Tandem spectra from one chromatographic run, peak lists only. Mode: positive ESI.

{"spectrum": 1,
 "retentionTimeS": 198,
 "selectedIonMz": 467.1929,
 "mass_to_charge": [296.1081,284.1286,266.1736,256.1446,251.1739,171.1309,166.0655,163.1083,156.0751,137.0770,136.0749,119.0509,110.0696,103.9732],
 "intensity": [182,330,180,175,164,153,166,153,324,286,812,253,1000,200]}

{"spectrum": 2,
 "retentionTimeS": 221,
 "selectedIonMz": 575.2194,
 "mass_to_charge": [575.2219,472.1924,463.9890,365.0025,344.2028,323.0326,322.0766,247.0699,224.1638,204.0437,178.1564,166.1743,119.0866,80.0542],
 "intensity": [1000,143,133,135,131,200,170,174,169,133,307,133,178,131]}

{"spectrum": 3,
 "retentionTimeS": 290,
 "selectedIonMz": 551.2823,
 "mass_to_charge": [551.2838,549.2635,535.2089,533.2761,244.2624,239.1753,203.0480,177.0716,169.0489,163.1158,120.0887,111.0442,110.0952,104.1009],
 "intensity": [1000,138,156,159,142,138,134,142,146,142,138,272,152,171]}

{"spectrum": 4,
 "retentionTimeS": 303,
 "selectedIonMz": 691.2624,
 "mass_to_charge": [691.2639,661.2484,659.2386,614.2346,573.2285,542.2080,541.2056,513.2249,399.2559,363.1624,179.0611,173.1285,116.0794,115.0771],
 "intensity": [1000,203,267,158,173,178,205,167,185,164,162,155,171,151]}

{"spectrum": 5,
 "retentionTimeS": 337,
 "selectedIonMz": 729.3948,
 "mass_to_charge": [439.1956,438.1940,437.1915,435.2421,434.1662,391.2377,382.2061,315.1932,261.2166,247.1659,167.1052,142.9474,117.0880,111.0418],
 "intensity": [86,320,1000,51,52,127,60,86,53,66,78,80,75,57]}

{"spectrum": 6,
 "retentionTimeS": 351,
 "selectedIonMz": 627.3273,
 "mass_to_charge": [627.3251,567.2627,462.1962,446.2092,359.2167,357.1829,349.1963,345.1853,337.1184,335.1556,277.0266,197.1234,161.1087,136.0515],
 "intensity": [1000,427,303,295,449,333,312,359,325,453,316,295,312,299]}

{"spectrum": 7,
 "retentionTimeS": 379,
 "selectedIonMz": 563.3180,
 "mass_to_charge": [563.3175,389.2114,385.2253,379.1550,349.1986,293.2178,285.1957,279.1916,185.0424,145.0988,121.0645,104.1091,91.0383,90.0509],
 "intensity": [1000,166,160,137,135,135,135,204,152,139,133,187,143,133]}

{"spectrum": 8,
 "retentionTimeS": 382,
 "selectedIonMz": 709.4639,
 "mass_to_charge": [375.2501,373.2289,372.2209,371.2188,362.2384,361.2347,344.2245,343.2248],
 "intensity": [42,48,333,1000,55,206,99,303]}

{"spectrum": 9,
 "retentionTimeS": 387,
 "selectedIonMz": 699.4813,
 "mass_to_charge": [371.2204,369.2408,368.2155,365.2121,364.2438,363.2422,362.2369,361.2335,359.2127,345.2359,344.2284,343.2242,321.2485,315.1976],
 "intensity": [83,58,34,47,40,57,224,999,52,53,270,1000,44,36]}

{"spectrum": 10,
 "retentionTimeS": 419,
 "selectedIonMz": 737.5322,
 "mass_to_charge": [405.2340,401.2625,394.2422,393.2363,391.2713,390.2685,389.2650,388.2293,387.2206,375.2456,373.2549,372.2571,371.2538,353.2406],
 "intensity": [84,70,64,220,68,216,722,109,106,151,107,367,1000,58]}

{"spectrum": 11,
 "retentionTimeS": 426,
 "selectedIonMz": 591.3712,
 "mass_to_charge": [563.2106,459.3151,334.1739,333.1757,317.1598,316.1659,315.2952,315.1624,312.2493,274.0736,219.1798,209.9468,198.0214,131.0847],
 "intensity": [134,138,172,358,151,373,134,1000,136,134,141,136,132,143]}

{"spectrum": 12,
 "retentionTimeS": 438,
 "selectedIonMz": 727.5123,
 "mass_to_charge": [379.2199,377.2533,377.2038,376.2553,375.2517,358.2428,357.2392,354.9144,352.9173,351.9544,344.2321,343.2233,335.2552,196.8639],
 "intensity": [49,67,40,276,1000,152,432,67,65,35,57,191,39,33]}

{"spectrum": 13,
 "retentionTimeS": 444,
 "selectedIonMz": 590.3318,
 "mass_to_charge": [533.3728,532.3657,474.2983,473.3576,473.2967,342.1846,331.2143,241.9998,238.0546,233.1573,209.0029,187.1413,104.1047,86.0880],
 "intensity": [288,490,386,181,1000,127,220,125,143,125,131,139,330,137]}

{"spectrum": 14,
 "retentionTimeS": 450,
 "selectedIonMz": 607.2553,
 "mass_to_charge": [607.2557,579.2640,579.0733,549.2424,548.2394,547.2324,531.2285,520.2395,447.2050,387.2885,247.0827,227.1472,184.0684,137.1368],
 "intensity": [1000,223,98,141,103,116,97,123,107,106,95,97,157,123]}

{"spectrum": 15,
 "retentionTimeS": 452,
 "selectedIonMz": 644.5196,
 "mass_to_charge": [555.2537,554.2584,519.4948,518.4924,502.5004,501.4828,500.4806,281.2648,280.2664,264.2544,263.2525,262.2531,254.2804,119.0953],
 "intensity": [165,163,544,1000,189,397,888,171,267,181,263,741,163,171]}

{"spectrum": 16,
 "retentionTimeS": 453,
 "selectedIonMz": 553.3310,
 "mass_to_charge": [551.2607,536.2537,534.2556,533.2507,523.2782,518.2307,494.2689,461.2281,424.6685,397.2133,359.2525,267.1864,229.1226,199.1495],
 "intensity": [1000,132,159,469,180,143,136,176,145,143,153,145,132,134]}

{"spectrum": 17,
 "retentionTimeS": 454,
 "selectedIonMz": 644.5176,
 "mass_to_charge": [625.5135,554.2592,520.4975,519.4941,518.5881,518.4936,501.4876,500.4815,284.1092,280.2610,263.2534,262.2524,254.8196,126.0315],
 "intensity": [216,188,253,425,223,761,250,1000,172,276,250,668,225,253]}

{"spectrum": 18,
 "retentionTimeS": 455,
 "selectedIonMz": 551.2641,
 "mass_to_charge": [551.2635,534.2751,533.2515,522.2057,474.2537,459.3464,459.1078,439.2568,388.2044,331.1950,173.0373,151.0738,100.0422,99.0089],
 "intensity": [1000,80,164,74,75,68,79,68,74,71,71,73,76,67]}

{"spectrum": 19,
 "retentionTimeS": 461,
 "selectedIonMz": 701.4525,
 "mass_to_charge": [699.4679,699.2711,667.2392,612.2563,556.2345,385.2699,374.7285,374.2105,373.2095,371.1566,337.1056,184.0703,129.0715,108.0504],
 "intensity": [74,90,71,77,56,83,55,305,1000,74,129,54,54,53]}

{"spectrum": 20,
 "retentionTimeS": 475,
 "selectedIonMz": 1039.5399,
 "mass_to_charge": [675.2164,662.2468,661.2502,660.2495,659.2480,659.1439,638.2709,637.2684,631.2520,403.2752],
 "intensity": [42,42,125,390,1000,31,35,48,32,38]}

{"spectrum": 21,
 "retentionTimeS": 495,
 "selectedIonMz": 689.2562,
 "mass_to_charge": [689.2527,661.2791,658.2284,657.2378,630.2236,603.2565,602.2496,601.2401,600.2254,598.2162,570.2026,377.2421,357.1477,93.0675],
 "intensity": [1000,154,122,206,133,112,486,365,126,240,149,172,130,112]}

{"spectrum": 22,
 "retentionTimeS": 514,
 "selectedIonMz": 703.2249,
 "mass_to_charge": [647.2667,646.3599,646.2678,645.2640,598.2275,585.4123,585.2233,505.2587,365.3023,268.1777,241.0415,227.1254,183.0731,145.1008],
 "intensity": [142,125,419,1000,120,110,114,124,155,112,112,135,137,120]}

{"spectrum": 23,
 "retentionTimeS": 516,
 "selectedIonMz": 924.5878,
 "mass_to_charge": [924.5918,923.0175,922.0073,806.5213,737.4414,541.2501,502.2490,474.3265,281.1411,275.2723,234.1567,231.1549,120.9856,120.0930],
 "intensity": [642,566,1000,238,164,169,172,255,164,199,186,176,172,225]}

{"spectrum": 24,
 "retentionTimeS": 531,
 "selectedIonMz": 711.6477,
 "mass_to_charge": [708.5827,500.6096,455.2576,416.6983,369.3235,368.3191,367.3194,365.1323,287.0558,276.8223,211.1673,196.8952,141.1230,133.0978],
 "intensity": [141,82,91,92,101,252,1000,85,101,78,76,84,110,81]}

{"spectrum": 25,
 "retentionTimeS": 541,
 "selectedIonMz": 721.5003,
 "mass_to_charge": [721.5002,660.5042,423.2219,350.9225,312.7591,291.9906,260.8174,234.2243,196.8568,173.1367,151.9401,145.0634,111.0738,95.0846],
 "intensity": [1000,115,156,115,110,125,100,113,108,115,105,110,107,107]}

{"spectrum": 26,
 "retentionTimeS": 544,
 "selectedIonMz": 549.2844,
 "mass_to_charge": [549.2834,547.2607,546.3785,532.2477,522.2835,493.5772,488.2566,446.7758,443.1194,421.3205,223.0909,198.8730,140.0669,123.1140],
 "intensity": [1000,187,88,113,128,84,98,84,106,176,89,92,84,95]}

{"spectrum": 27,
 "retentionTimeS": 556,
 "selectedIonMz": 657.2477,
 "mass_to_charge": [657.2425,655.5693,654.5585,641.2444,640.2361,639.2420,597.2150,518.4893,517.4738,516.4692,465.4119,211.0398,169.0439,125.0693],
 "intensity": [1000,223,330,179,137,201,239,159,159,330,135,139,141,131]}

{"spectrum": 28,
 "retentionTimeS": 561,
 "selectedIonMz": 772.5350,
 "mass_to_charge": [772.5331,711.9938,611.4902,539.2333,533.8229,452.2515,405.0338,385.2382,328.7258,272.0803,267.2685,256.8224,233.1489,123.0503],
 "intensity": [1000,51,89,56,61,51,52,65,50,54,53,75,68,55]}

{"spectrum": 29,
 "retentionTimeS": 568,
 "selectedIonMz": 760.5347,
 "mass_to_charge": [760.5331,599.4860,548.6367,544.6187,492.6525,490.6509,489.6959,488.6516,434.7014,432.6892,258.8279,256.8181,254.8312,184.0769],
 "intensity": [1000,107,104,166,105,180,115,115,93,130,91,103,97,132]}

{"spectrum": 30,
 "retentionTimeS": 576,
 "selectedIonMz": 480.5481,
 "mass_to_charge": [480.5510,355.1836,270.3117,253.0393,229.2401,228.2714,226.9703,214.1237,196.8602,195.0165,184.8894,173.0895,101.0548,85.0991],
 "intensity": [1000,102,124,158,109,104,109,94,153,96,104,101,111,96]}

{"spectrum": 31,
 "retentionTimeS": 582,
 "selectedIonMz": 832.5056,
 "mass_to_charge": [779.4569,776.5461,775.5519,774.5471,477.9624,468.8277,463.7411,401.8467,390.8017,381.1553,367.7843,337.9253,286.8164,282.3095],
 "intensity": [129,198,495,1000,124,131,122,148,135,155,152,148,122,129]}

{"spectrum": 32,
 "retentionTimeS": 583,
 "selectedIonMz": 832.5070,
 "mass_to_charge": [776.5589,775.5480,774.5543,721.8612,463.7485,460.7583,452.8418,430.6878,367.2816,362.8227,241.0580,196.8589,191.0617,161.1293],
 "intensity": [130,360,1000,111,107,135,105,116,114,119,109,107,111,135]}

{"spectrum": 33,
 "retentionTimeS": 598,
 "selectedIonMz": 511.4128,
 "mass_to_charge": [511.4157,470.3273,469.3271,455.1270,330.8308,329.1740,284.7338,256.2564,242.8520,242.1153,184.8884,168.0355,121.0541,80.9465],
 "intensity": [1000,132,251,138,168,124,122,314,166,140,134,130,116,146]}

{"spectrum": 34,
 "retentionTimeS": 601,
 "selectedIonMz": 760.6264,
 "mass_to_charge": [602.5748,550.6075,548.6136,546.6156,544.6199,543.6503,492.6506,490.6555,487.6886,441.7196,434.6890,432.7011,384.9185,184.0675],
 "intensity": [333,670,1000,576,241,257,500,429,333,222,297,226,179,248]}

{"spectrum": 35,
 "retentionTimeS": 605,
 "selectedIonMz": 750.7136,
 "mass_to_charge": [538.6912,486.6583,483.6958,482.7370,434.6852,432.6891,430.6953,428.6972,378.7351,376.7289,374.7342,372.7412,370.7402,369.7753],
 "intensity": [228,647,415,235,281,781,1000,465,230,235,452,447,215,228]}

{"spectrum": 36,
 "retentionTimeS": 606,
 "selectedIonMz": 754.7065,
 "mass_to_charge": [544.6115,490.6533,488.6518,487.6833,486.6628,485.7009,434.6916,432.6906,430.6958,429.7211,428.6952,427.7415,374.7349,256.8196],
 "intensity": [286,693,986,206,268,352,683,1000,337,263,434,193,323,274]}

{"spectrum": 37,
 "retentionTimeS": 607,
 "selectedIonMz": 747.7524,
 "mass_to_charge": [432.6894,430.6982,428.7002,427.7353,425.7390,423.7402,374.7365,372.7369,371.7772,370.7407,369.7776,314.7752,256.8195,254.8217],
 "intensity": [328,434,344,468,805,292,383,1000,434,631,227,229,311,229]}

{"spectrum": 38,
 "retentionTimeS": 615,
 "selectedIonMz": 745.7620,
 "mass_to_charge": [483.6913,430.6973,428.6985,427.7393,425.7386,424.7829,423.7441,374.7387,372.7418,371.7792,370.7444,369.7803,367.7823,256.8174],
 "intensity": [295,403,335,319,653,305,421,507,1000,459,345,425,357,331]}

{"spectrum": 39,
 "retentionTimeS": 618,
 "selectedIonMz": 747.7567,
 "mass_to_charge": [483.7019,477.7847,432.6914,430.6953,428.6959,427.7409,425.7413,423.7394,374.7372,372.7375,370.7423,369.7769,316.7748,256.8181],
 "intensity": [308,285,352,986,525,660,542,308,398,1000,373,255,333,352]}

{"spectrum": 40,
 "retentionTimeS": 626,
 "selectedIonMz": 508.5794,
 "mass_to_charge": [508.5780,460.3094,452.4699,294.9324,290.1384,276.0251,274.1326,270.3105,256.3004,216.9779,178.1022,152.1139,106.1309,80.9442],
 "intensity": [1000,133,122,135,115,149,124,160,146,149,119,126,115,144]}

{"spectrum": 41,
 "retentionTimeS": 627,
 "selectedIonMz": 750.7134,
 "mass_to_charge": [488.6560,486.6615,485.6957,434.6895,432.6946,430.6953,429.7355,428.6972,427.7376,425.7453,376.7410,374.7346,372.7354,370.7357],
 "intensity": [505,509,249,404,1000,829,324,445,243,342,223,771,505,250]}

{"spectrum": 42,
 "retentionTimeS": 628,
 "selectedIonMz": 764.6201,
 "mass_to_charge": [602.5915,552.6046,550.6062,548.6104,546.6106,490.6567,488.6571,434.6928,432.7544,432.6932,430.6930,374.7354,367.7852,254.8248],
 "intensity": [253,268,382,1000,443,345,434,220,229,361,527,229,339,421]}

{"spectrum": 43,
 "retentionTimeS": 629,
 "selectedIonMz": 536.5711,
 "mass_to_charge": [536.5737,337.2014,288.1573,285.2860,284.2932,282.2800,263.2559,262.2534,256.2715,231.1247,198.8538,193.1606,135.1163,124.0883],
 "intensity": [1000,141,118,145,148,278,117,113,120,113,148,124,122,132]}

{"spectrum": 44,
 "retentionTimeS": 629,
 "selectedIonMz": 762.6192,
 "mass_to_charge": [550.6072,548.6108,546.6113,544.6315,443.7168,434.6881,432.6921,430.6949,428.6992,314.7794,258.8170,256.8203,254.8189,212.2164],
 "intensity": [511,1000,794,202,178,368,559,167,164,197,197,327,235,164]}

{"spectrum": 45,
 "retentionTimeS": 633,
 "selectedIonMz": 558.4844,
 "mass_to_charge": [558.4855,539.5504,413.2757,357.1382,356.0758,337.0960,335.1644,270.0209,245.1582,243.1238,221.0319,189.0580,123.0455,110.0661],
 "intensity": [1000,67,66,70,81,81,65,66,83,68,70,89,80,80]}

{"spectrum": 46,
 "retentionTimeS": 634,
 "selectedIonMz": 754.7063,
 "mass_to_charge": [546.6025,490.6509,488.6595,487.6963,486.6570,434.6908,432.6921,430.6990,429.7362,376.7312,374.7309,372.7388,258.8217,254.8258],
 "intensity": [289,766,1000,348,510,442,893,247,199,214,341,197,302,422]}

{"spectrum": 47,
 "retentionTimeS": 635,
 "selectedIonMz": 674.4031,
 "mass_to_charge": [615.5933,560.4911,559.4897,558.4864,536.2178,358.1387,305.0901,239.0867,233.0303,231.9451,211.0921,135.1121,117.0864,80.9443],
 "intensity": [47,105,269,1000,36,48,38,40,36,37,44,38,36,36]}

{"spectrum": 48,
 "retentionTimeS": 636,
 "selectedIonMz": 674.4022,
 "mass_to_charge": [672.3797,615.4774,585.8289,570.2105,560.4863,559.4891,558.4872,450.9204,443.6849,254.8312,230.1416,139.0923,136.1238,111.1158],
 "intensity": [67,63,75,65,139,505,1000,76,76,65,65,73,64,71]}

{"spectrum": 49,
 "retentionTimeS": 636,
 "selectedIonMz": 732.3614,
 "mass_to_charge": [559.4910,558.4853,460.9206,418.7888,364.8171,362.8205,361.8639,357.8770,355.8746,335.2524,251.8608,198.8615,167.0933,80.9444],
 "intensity": [276,1000,87,92,115,133,114,162,208,135,134,137,87,86]}

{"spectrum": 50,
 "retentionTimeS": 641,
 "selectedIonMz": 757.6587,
 "mass_to_charge": [548.6091,546.6119,492.6509,490.6529,488.6569,487.6860,486.6524,434.6893,432.6940,430.6941,376.7353,374.7361,372.7397,254.8183],
 "intensity": [261,277,595,1000,765,215,204,489,518,374,199,303,294,217]}

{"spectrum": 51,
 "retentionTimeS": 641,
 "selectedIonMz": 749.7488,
 "mass_to_charge": [483.6949,482.7366,432.6932,430.6955,428.6988,427.7362,425.7388,376.7352,374.7372,373.7731,372.7346,370.7387,318.7790,254.8296],
 "intensity": [285,243,387,1000,762,530,276,176,404,176,680,216,163,201]}

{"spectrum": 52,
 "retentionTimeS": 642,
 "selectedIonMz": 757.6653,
 "mass_to_charge": [548.6106,546.6196,490.6531,489.6826,488.6546,486.6589,434.6917,432.6943,430.6990,374.7299,372.7323,370.7438,256.8201,254.8219],
 "intensity": [237,654,718,210,1000,420,420,739,313,276,294,298,327,444]}

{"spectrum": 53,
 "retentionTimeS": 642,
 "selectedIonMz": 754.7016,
 "mass_to_charge": [546.6106,541.6587,488.6559,487.6829,486.6550,485.6979,436.6837,434.6907,432.6915,430.6928,428.6956,372.7346,258.8154,198.8581],
 "intensity": [250,236,1000,317,382,323,348,402,896,752,325,248,494,364]}

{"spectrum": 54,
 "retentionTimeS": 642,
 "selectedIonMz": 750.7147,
 "mass_to_charge": [488.6573,486.6538,485.6933,483.6932,434.6894,432.6917,430.6959,428.6949,427.7328,425.7384,376.7333,374.7332,372.7364,370.7385],
 "intensity": [292,270,375,438,392,544,1000,455,263,258,385,547,443,312]}

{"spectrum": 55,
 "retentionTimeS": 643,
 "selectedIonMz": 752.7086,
 "mass_to_charge": [490.6522,488.6529,486.6590,485.6930,483.6990,434.6888,432.6914,430.6935,428.6976,376.7317,374.7318,372.7368,370.7320,256.8160],
 "intensity": [300,533,427,336,201,352,1000,715,197,178,305,427,178,180]}

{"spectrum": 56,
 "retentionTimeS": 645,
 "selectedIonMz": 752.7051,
 "mass_to_charge": [490.6581,488.6532,486.6593,482.7308,434.6870,432.6932,430.6975,429.7326,427.7342,378.7297,376.7344,374.7342,372.7359,256.8208],
 "intensity": [197,573,362,175,259,653,1000,194,303,200,238,410,252,186]}

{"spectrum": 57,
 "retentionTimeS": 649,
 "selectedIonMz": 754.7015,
 "mass_to_charge": [492.6500,489.6857,488.6530,486.6590,485.6945,436.6851,434.6872,432.6917,430.6935,428.6973,374.7296,372.7343,256.8193,254.8229],
 "intensity": [364,342,938,885,385,521,987,1000,757,567,433,412,364,404]}

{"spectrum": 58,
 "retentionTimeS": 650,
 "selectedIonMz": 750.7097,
 "mass_to_charge": [486.6560,485.6884,434.6928,432.6931,430.6980,428.7028,425.7432,376.7251,374.7364,373.7697,372.7364,370.7372,256.8163,254.8221],
 "intensity": [474,362,535,802,1000,456,327,374,776,248,339,308,399,281]}

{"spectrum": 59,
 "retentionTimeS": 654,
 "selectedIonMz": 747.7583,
 "mass_to_charge": [432.6941,430.6975,429.7376,428.7005,427.7381,425.7411,374.7341,372.7401,371.7779,370.7426,369.7857,367.7808,256.8197,196.8628],
 "intensity": [561,680,261,1000,719,514,571,830,368,285,231,213,312,208]}

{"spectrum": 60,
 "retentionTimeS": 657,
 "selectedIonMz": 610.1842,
 "mass_to_charge": [418.9921,400.9797,357.0715,356.0688,355.0699,344.9733,301.0609,300.0611,299.0605,285.0102,281.0504,239.0951,221.0836,149.0437],
 "intensity": [157,259,250,381,1000,160,158,207,548,197,208,370,190,171]}

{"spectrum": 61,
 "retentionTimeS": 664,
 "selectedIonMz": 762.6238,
 "mass_to_charge": [606.5652,550.6091,548.6096,546.6116,490.6541,488.6559,434.6927,432.6927,430.6971,428.6984,372.7396,256.8196,254.8201,198.8628],
 "intensity": [249,737,1000,339,654,401,247,484,350,387,354,410,366,271]}

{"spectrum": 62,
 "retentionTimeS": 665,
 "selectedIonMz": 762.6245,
 "mass_to_charge": [604.5715,550.6108,548.6110,546.6144,492.6520,490.6526,488.6522,486.6606,434.6934,432.6954,372.7370,256.8180,254.8249,101.0699],
 "intensity": [343,447,1000,423,786,465,575,396,346,323,293,569,472,358]}

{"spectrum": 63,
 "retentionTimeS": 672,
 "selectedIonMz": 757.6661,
 "mass_to_charge": [548.6104,546.6104,544.6136,492.6502,490.6543,488.6569,486.6558,434.6874,432.6947,430.6960,376.7282,374.7324,372.7347,256.8194],
 "intensity": [175,382,377,571,1000,856,264,484,223,416,218,214,196,217]}

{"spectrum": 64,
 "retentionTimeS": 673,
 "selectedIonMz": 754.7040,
 "mass_to_charge": [544.6146,490.6524,488.6515,487.6997,486.6588,485.6929,436.6978,434.6904,432.6935,430.6951,428.6949,374.7283,372.7321,371.6708],
 "intensity": [316,703,1000,305,462,400,295,425,924,592,247,406,200,210]}

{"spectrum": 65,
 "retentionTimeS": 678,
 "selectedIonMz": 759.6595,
 "mass_to_charge": [548.6069,546.6099,544.6166,543.6468,490.6531,489.6899,488.6515,486.6578,434.6930,432.6873,430.6941,376.7293,374.7318,256.8193],
 "intensity": [466,448,407,261,1000,263,556,234,253,448,558,228,244,301]}

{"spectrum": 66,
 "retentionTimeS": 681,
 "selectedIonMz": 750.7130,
 "mass_to_charge": [488.6556,486.6606,485.6946,434.6882,432.6935,430.6965,429.7316,428.6974,427.7310,425.7423,376.7332,374.7360,372.7414,370.7392],
 "intensity": [480,460,341,282,458,1000,203,579,531,234,346,454,595,280]}

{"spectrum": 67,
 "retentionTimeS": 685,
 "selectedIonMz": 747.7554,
 "mass_to_charge": [485.6854,483.7049,478.7318,432.6965,430.6965,428.6998,427.7420,376.7301,374.7328,372.7375,371.7797,370.7491,367.7825,256.8177],
 "intensity": [276,353,218,391,1000,425,372,309,403,974,249,245,249,300]}

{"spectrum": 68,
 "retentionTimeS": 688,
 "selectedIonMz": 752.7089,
 "mass_to_charge": [490.6520,488.6604,486.6579,485.6998,483.6994,434.6873,432.6909,430.6968,429.7411,428.7019,378.7301,374.7349,372.7356,254.8208],
 "intensity": [448,451,415,362,230,602,1000,804,219,273,272,431,348,225]}

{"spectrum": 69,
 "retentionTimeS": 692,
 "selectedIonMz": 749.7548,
 "mass_to_charge": [488.6588,486.6578,485.6935,432.6924,431.7283,430.6960,429.7439,428.6980,427.7410,425.7460,376.7325,374.7342,372.7411,370.7390],
 "intensity": [290,257,303,892,194,1000,230,532,267,345,315,544,496,350]}

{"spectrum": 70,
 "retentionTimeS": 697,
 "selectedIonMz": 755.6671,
 "mass_to_charge": [545.6508,544.6110,490.6521,488.6564,487.6946,486.6564,485.6964,434.7477,434.6933,432.6963,430.6935,376.7280,258.8120,256.8216],
 "intensity": [190,262,845,1000,220,453,206,179,563,549,623,236,265,269]}

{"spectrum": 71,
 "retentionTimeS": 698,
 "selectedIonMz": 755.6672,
 "mass_to_charge": [546.6165,544.6184,490.6523,488.6530,486.6542,485.7007,434.6853,432.6916,430.6982,428.7102,374.7311,370.7389,256.8181,254.8212],
 "intensity": [280,419,1000,870,479,342,558,735,543,282,331,233,286,444]}

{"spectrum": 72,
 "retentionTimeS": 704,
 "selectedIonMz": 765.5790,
 "mass_to_charge": [604.5697,602.5605,550.6075,548.6097,488.6564,486.6569,434.6887,432.6969,430.6981,372.7337,258.8160,256.8187,254.8232,196.8646],
 "intensity": [424,365,670,1000,481,526,434,557,604,780,405,531,519,377]}

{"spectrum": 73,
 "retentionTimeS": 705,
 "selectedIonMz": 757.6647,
 "mass_to_charge": [548.6039,546.6144,544.6163,492.6507,490.6524,488.6527,436.6886,434.6860,432.6989,430.6944,374.7325,314.7839,256.8226,254.8240],
 "intensity": [461,592,390,317,1000,603,475,279,587,509,278,286,292,228]}

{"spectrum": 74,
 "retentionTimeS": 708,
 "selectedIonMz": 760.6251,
 "mass_to_charge": [550.6074,548.6119,546.6116,544.6125,492.6554,490.6524,488.6561,486.6566,436.6893,432.6917,430.6981,428.6923,372.7304,256.8180],
 "intensity": [629,738,820,550,664,1000,886,453,407,510,464,581,345,396]}

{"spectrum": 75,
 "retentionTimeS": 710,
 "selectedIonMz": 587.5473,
 "mass_to_charge": [587.5441,459.3162,413.2353,410.8384,372.7415,256.8546,254.8196,239.0956,233.0284,221.9224,216.9218,196.8682,140.9015,107.9677],
 "intensity": [1000,156,128,130,140,147,161,128,225,133,192,204,156,126]}

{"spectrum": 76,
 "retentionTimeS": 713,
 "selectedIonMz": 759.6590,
 "mass_to_charge": [604.5702,550.5988,548.6056,546.6121,544.6234,490.6501,486.6630,434.6851,432.6890,430.6937,372.7371,258.8135,256.8197,254.8231],
 "intensity": [406,374,323,523,511,1000,328,393,397,447,248,242,298,294]}

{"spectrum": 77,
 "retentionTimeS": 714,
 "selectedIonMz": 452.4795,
 "mass_to_charge": [452.4781,324.1118,305.1507,295.1736,256.2564,244.1683,242.8437,229.2299,228.2269,219.1375,191.0660,181.0825,104.9969,88.0731],
 "intensity": [1000,127,157,104,196,111,134,118,233,108,104,102,113,117]}

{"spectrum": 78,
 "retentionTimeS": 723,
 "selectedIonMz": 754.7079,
 "mass_to_charge": [546.6088,490.6511,488.6569,486.6564,485.6995,436.6803,434.6934,432.6960,430.6954,428.6950,374.7331,370.7366,256.8185,254.8197],
 "intensity": [360,696,993,397,292,248,357,1000,685,369,304,323,315,518]}

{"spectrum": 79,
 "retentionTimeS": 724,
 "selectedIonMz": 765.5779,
 "mass_to_charge": [604.5676,552.6058,550.6013,548.6081,546.6146,490.6515,488.6581,432.6951,430.6969,374.7364,316.7699,258.8160,256.8206,254.8214],
 "intensity": [313,549,783,711,389,723,519,617,379,389,277,394,1000,285]}

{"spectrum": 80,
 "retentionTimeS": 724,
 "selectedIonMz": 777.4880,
 "mass_to_charge": [608.5641,548.6157,492.6506,490.6523,432.6893,430.6960,428.6871,374.7340,372.7356,312.7793,258.8163,256.8178,254.8214,196.8595],
 "intensity": [370,416,355,503,422,1000,398,470,693,458,494,624,780,446]}

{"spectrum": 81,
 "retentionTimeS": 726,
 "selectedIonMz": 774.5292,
 "mass_to_charge": [554.5964,550.5972,548.6102,490.6503,488.6544,434.6837,432.6879,430.6952,372.7370,370.7319,312.7817,256.8202,254.8241,198.8599],
 "intensity": [246,305,274,239,441,493,283,526,312,331,331,1000,252,303]}

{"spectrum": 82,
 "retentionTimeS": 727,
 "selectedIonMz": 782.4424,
 "mass_to_charge": [612.5569,490.6528,434.6959,432.6938,430.6945,428.6982,372.7387,258.8189,256.8199,254.8205,200.8604,198.8603,124.0903,98.9142],
 "intensity": [390,387,420,640,660,305,740,387,1000,565,393,425,288,312]}

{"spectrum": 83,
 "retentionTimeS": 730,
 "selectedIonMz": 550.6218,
 "mass_to_charge": [550.6260,534.5509,380.4173,328.9658,285.0005,258.8165,256.8213,233.0234,223.0843,168.0319,130.0985,107.9675,82.9451,80.9423],
 "intensity": [1000,120,125,122,103,107,193,103,99,204,125,112,107,108]}

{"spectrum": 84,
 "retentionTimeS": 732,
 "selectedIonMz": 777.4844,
 "mass_to_charge": [552.6026,550.6066,548.6073,488.6559,457.7188,434.6827,432.6972,430.6941,428.6981,374.7295,372.7380,370.7346,256.8192,254.8227],
 "intensity": [340,340,371,520,380,389,523,408,595,402,474,346,1000,704]}

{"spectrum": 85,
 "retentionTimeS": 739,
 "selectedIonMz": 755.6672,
 "mass_to_charge": [546.6080,544.6113,490.6536,488.6540,436.6864,434.6862,432.6912,430.6929,376.7348,374.7269,372.7321,314.7709,256.8154,198.8545],
 "intensity": [267,254,859,1000,293,429,857,291,245,243,456,206,462,208]}

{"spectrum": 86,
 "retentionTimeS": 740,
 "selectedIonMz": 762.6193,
 "mass_to_charge": [606.5636,550.6080,548.6114,546.6163,490.6511,434.6891,432.6966,430.6945,428.6912,314.7834,312.7844,258.8161,256.8157,254.8255],
 "intensity": [254,647,1000,525,578,243,754,402,444,203,215,318,460,357]}

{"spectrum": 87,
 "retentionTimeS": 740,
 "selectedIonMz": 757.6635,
 "mass_to_charge": [546.6171,544.6159,490.6520,488.6533,486.6616,434.6892,432.6917,430.6933,428.7044,383.7407,258.8349,256.8202,254.8197,196.8611],
 "intensity": [521,424,940,1000,300,326,557,217,302,229,250,409,364,279]}

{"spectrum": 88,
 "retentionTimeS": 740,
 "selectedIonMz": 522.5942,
 "mass_to_charge": [522.5947,465.2481,432.3423,289.9248,206.8915,198.8629,147.0110,140.9022,138.9020,124.0330,117.0861,104.0075,87.9932,80.9405],
 "intensity": [1000,139,165,144,134,158,134,242,165,151,132,153,148,141]}

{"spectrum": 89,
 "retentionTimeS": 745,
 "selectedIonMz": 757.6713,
 "mass_to_charge": [548.6083,546.6117,544.6201,490.6560,488.6576,487.6869,486.6558,436.6859,434.6904,432.6897,430.6994,428.6960,256.8203,196.8651],
 "intensity": [592,672,280,1000,603,266,274,501,262,417,294,243,435,237]}

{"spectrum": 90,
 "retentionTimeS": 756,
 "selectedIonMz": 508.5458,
 "mass_to_charge": [508.5426,483.2756,482.7557,425.2227,414.8461,291.2305,284.2941,270.3123,256.2618,208.8857,191.0233,171.0169,102.0868,82.9455],
 "intensity": [1000,130,153,148,137,121,187,148,216,137,153,121,128,155]}

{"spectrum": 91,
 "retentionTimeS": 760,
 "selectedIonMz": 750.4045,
 "mass_to_charge": [712.3827,711.3807,710.3796,709.3757,488.6515,486.6595,485.6942,434.6926,432.6928,430.6928,428.6917,427.7367,374.7338,256.8171],
 "intensity": [126,551,664,1000,173,207,135,146,234,396,174,131,123,148]}

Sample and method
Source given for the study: Porites
Mass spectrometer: maXis
Study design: Metabolomics of coral and algal interface samples, with Porites coral listed as the organism. Blanks and pooled QC runs are included.
Method: maXis QTOF
Title: Coral Interface Metabolomics
Accession: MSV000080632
